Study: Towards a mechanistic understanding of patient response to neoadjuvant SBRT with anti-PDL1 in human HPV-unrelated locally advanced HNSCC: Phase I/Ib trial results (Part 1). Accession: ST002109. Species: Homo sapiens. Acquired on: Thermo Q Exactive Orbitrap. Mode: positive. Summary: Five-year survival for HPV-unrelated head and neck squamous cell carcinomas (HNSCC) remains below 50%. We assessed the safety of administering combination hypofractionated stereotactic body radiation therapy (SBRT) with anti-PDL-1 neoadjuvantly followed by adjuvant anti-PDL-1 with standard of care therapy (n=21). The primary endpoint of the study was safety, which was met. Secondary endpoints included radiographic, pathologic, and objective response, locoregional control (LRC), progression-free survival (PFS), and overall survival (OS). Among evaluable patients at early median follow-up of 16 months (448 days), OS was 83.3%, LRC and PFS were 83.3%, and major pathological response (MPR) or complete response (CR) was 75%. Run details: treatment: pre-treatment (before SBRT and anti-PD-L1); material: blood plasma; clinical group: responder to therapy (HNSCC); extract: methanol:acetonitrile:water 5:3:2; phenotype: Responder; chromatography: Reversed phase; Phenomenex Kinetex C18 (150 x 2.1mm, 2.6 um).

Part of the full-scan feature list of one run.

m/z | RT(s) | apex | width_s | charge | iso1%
149.060 | 115 | 5.8e4 | 3 | - | -
205.086 | 115 | 5.4e4 | 6 | - | -
143.107 | 115 | 5.0e4 | 5 | - | -
213.185 | 115 | 4.1e4 | 5 | - | -
500.342 | 115 | 1.1e5 | 3 | - | -
342.277 | 115 | 9.8e4 | 8 | 2 | 52
271.226 | 115 | 7.0e4 | 6 | - | -
133.086 | 115 | 4.7e4 | 3 | - | -
520.139 | 115 | 4.2e4 | 3 | - | -
155.106 | 116 | 2.9e5 | 4 | - | -
142.123 | 116 | 2.3e5 | 4 | - | -
399.142 | 116 | 2.1e5 | 3 | - | -
328.248 | 116 | 1.8e5 | 3 | - | -
129.127 | 116 | 1.8e5 | 4 | - | -
363.216 | 116 | 1.7e5 | 3 | - | -
412.290 | 116 | 1.6e5 | 3 | - | -
456.316 | 116 | 1.5e5 | 3 | - | -
878.498 | 116 | 1.4e5 | 4 | 1 | 51
155.047 | 116 | 1.3e5 | 3 | - | -
385.172 | 116 | 1.0e5 | 3 | - | -
219.159 | 116 | 8.9e4 | 3 | - | -
415.104 | 116 | 8.7e4 | 3 | - | -
225.160 | 116 | 8.4e4 | 3 | - | -
267.135 | 116 | 8.1e4 | 2 | - | -
153.127 | 116 | 7.0e4 | 5 | - | -
787.663 | 116 | 6.9e4 | 6 | - | -
368.264 | 116 | 6.3e4 | 3 | - | -
588.394 | 116 | 5.6e4 | 2 | - | -
263.185 | 116 | 5.4e4 | 3 | - | -
769.555 | 116 | 5.1e4 | 3 | - | -
298.082 | 116 | 4.9e4 | 2 | - | -
330.227 | 116 | 4.6e4 | 5 | - | -
70.066 | 116 | 4.6e4 | 3 | - | -
95.086 | 116 | 4.0e4 | 5 | - | -
811.667 | 116 | 1.5e5 | 11 | - | -
538.147 | 116 | 1.4e5 | 4 | - | -
223.133 | 116 | 1.0e5 | 5 | - | -
856.516 | 116 | 6.8e4 | 3 | - | -
540.145 | 116 | 4.9e4 | 2 | - | -
269.201 | 116 | 4.6e4 | 2 | - | -
